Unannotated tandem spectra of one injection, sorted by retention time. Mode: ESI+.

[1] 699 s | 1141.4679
mz,intensity
109.0262,3
195.0628,64
281.0992,100
367.1368,51
453.1743,23
539.2109,17
625.2467,10
711.2886,7
797.3163,6
883.3586,3
969.4047,2
1141.4670,26

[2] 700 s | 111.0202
mz,intensity
78.9989,2
87.0041,3
88.0043,100
97.0095,66
106.0149,3

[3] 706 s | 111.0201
mz,intensity
87.0042,4
88.0043,100
97.0096,62
106.0151,3

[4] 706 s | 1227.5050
mz,intensity
195.0628,63
281.0993,100
367.1367,48
453.1738,24
539.2101,14
625.2458,8
711.2792,4
797.3160,4
883.3532,4
1227.5054,17

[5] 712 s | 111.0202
mz,intensity
78.9991,2
87.0042,3
88.0043,100
97.0096,57
106.0150,3

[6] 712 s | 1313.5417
mz,intensity
109.0264,2
195.0628,65
281.0991,100
367.1368,50
453.1736,25
539.2089,14
625.2382,8
711.2836,4
797.3237,3
805.7026,2

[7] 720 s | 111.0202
mz,intensity
87.0042,3
88.0043,100
97.0096,56
106.0151,4

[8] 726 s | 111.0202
mz,intensity
87.0042,5
88.0043,100
97.0096,62
106.0148,3

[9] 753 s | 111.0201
mz,intensity
87.0043,3
88.0043,100
97.0095,59
106.0149,4

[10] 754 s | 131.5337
mz,intensity
86.0601,2
86.0965,4
88.0043,100
97.0096,52
106.0147,3
111.0203,3
115.9641,35
116.9720,7

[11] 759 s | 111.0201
mz,intensity
78.9991,2
87.0041,3
88.0043,100
97.0096,58
106.0150,2

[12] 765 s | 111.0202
mz,intensity
78.9990,2
87.0041,3
88.0043,100
97.0096,58
106.0148,3

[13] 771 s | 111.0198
mz,intensity
87.0040,4
88.0043,100
97.0096,69
106.0148,4

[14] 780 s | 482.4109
mz,intensity
89.0597,43
133.0858,29
177.1120,9
195.1226,2
203.1430,3
219.1744,100
283.1746,26

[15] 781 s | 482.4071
mz,intensity
89.0596,17
133.0858,12
177.1120,4
203.1429,3
219.1743,100
283.1744,11

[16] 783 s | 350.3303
mz,intensity
81.0700,3
85.1013,3
89.0597,78
93.0699,3
95.0855,3
107.0702,5
107.0855,2
121.1011,3
133.0859,13
151.0965,100
226.1802,6
333.2773,9

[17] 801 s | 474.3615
mz,intensity
95.0856,4
109.1010,6
125.0962,5
139.0753,3
149.1322,2
153.0911,23
167.1431,4
195.1383,7
206.1178,13
219.1746,11
256.2271,9
262.1800,5
278.1742,8
297.1847,4
327.1959,5
353.2481,46
439.3207,100

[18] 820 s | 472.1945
mz,intensity
263.9729,2
454.1835,100
472.1893,20

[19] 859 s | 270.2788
mz,intensity
88.0759,1
102.0911,6
140.1065,1
168.1019,6
207.1492,4
225.1600,38
225.1821,2
270.2789,100

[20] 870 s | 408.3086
mz,intensity
81.0186,97
94.0263,37
95.0343,3
108.0421,5
122.0576,4
136.0735,14
150.0889,15
164.1045,12
178.1204,22
192.1363,13
206.1517,15
220.1662,3
221.1751,20
236.1613,4
250.1774,100
266.1721,32
302.1021,2
323.0658,3
342.1571,3
406.2917,4

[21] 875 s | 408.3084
mz,intensity
81.0186,100
94.0263,42
108.0418,10
122.0575,8
123.0656,2
127.0236,3
136.0731,13
150.0890,18
151.0962,2
164.1048,20
178.1201,22
192.1359,16
206.1509,17
220.1674,3
221.1751,27
222.1820,2
236.1622,8
248.1612,7
250.1775,100
266.1721,33
406.2910,2

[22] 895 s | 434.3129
mz,intensity
77.0431,4
99.1311,4
259.9123,4
309.7350,4
434.3064,100

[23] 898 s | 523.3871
mz,intensity
83.0561,2
107.0492,24
163.1128,3
189.0311,100
219.1744,10
245.0931,48
256.0230,2
299.1414,2
301.1527,3
311.2928,17
312.2970,41
332.6948,2

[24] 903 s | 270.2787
mz,intensity
88.0756,4
168.1020,13
207.1481,11
219.9818,3
225.1599,94
270.2788,100

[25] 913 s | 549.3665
mz,intensity
123.9996,5
198.7876,4
278.3188,4
280.7979,4
325.1177,89
437.2425,58
549.3654,100

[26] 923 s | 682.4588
mz,intensity
331.7483,6
367.1107,6
423.1711,12
474.0293,7
479.2349,25
497.2420,18
535.2978,38
553.3022,10
591.3585,81
609.3680,8
629.5690,6
647.4193,100

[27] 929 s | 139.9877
mz,intensity
98.0713,4
98.0964,3
98.9613,8
98.9841,6
111.9681,2
116.9718,100
122.0715,2
123.0553,4
139.9880,5

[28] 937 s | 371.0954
mz,intensity
84.0381,2
133.0859,2
154.0776,8
161.1135,2
207.0691,14
207.1222,2
225.0798,50
243.0901,16
289.0421,4
307.0517,54
325.0623,100
330.0688,3
343.0736,9
348.0818,4

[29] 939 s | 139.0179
mz,intensity
83.0494,4
90.9476,5
93.0695,4
95.0493,3
97.0650,5
97.9914,100
100.0466,3
111.0438,14
113.9638,45
115.9635,3
116.0019,79
116.9714,14
121.0396,4
128.9503,5
129.9521,5
131.9741,18
134.0123,14

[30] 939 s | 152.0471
mz,intensity
78.9993,4
79.0181,9
88.0043,65
88.0232,31
97.0095,39
97.0283,9
100.0141,4
101.0254,5
111.0201,13
115.9639,18
116.9718,2
128.0191,2
129.0205,7
133.9746,12
138.9804,6
152.0473,100

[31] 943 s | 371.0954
mz,intensity
89.0600,3
154.0769,3
207.0695,11
225.0803,42
243.0904,22
289.0406,4
307.0517,47
325.0624,100
330.0699,2
343.0729,10
348.0805,3

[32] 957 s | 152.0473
mz,intensity
78.9991,1
79.0180,2
84.9598,1
88.0042,53
88.0232,25
92.9494,2
97.0096,25
97.0284,8
100.0135,5
100.0238,1
101.0251,5
110.0599,2
110.9941,1
111.0200,6
115.9639,15
116.9720,2
119.0356,1
124.0762,1
129.0200,10
133.9746,9
138.9801,5
152.0472,100

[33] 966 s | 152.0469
mz,intensity
79.0544,1
84.9599,1
88.0042,11
88.0229,2
97.0095,5
101.0251,1
110.0600,3
111.0093,1
111.0203,1
115.9641,3
124.0754,1
128.0191,1
129.0206,6
134.0598,1
152.0473,100
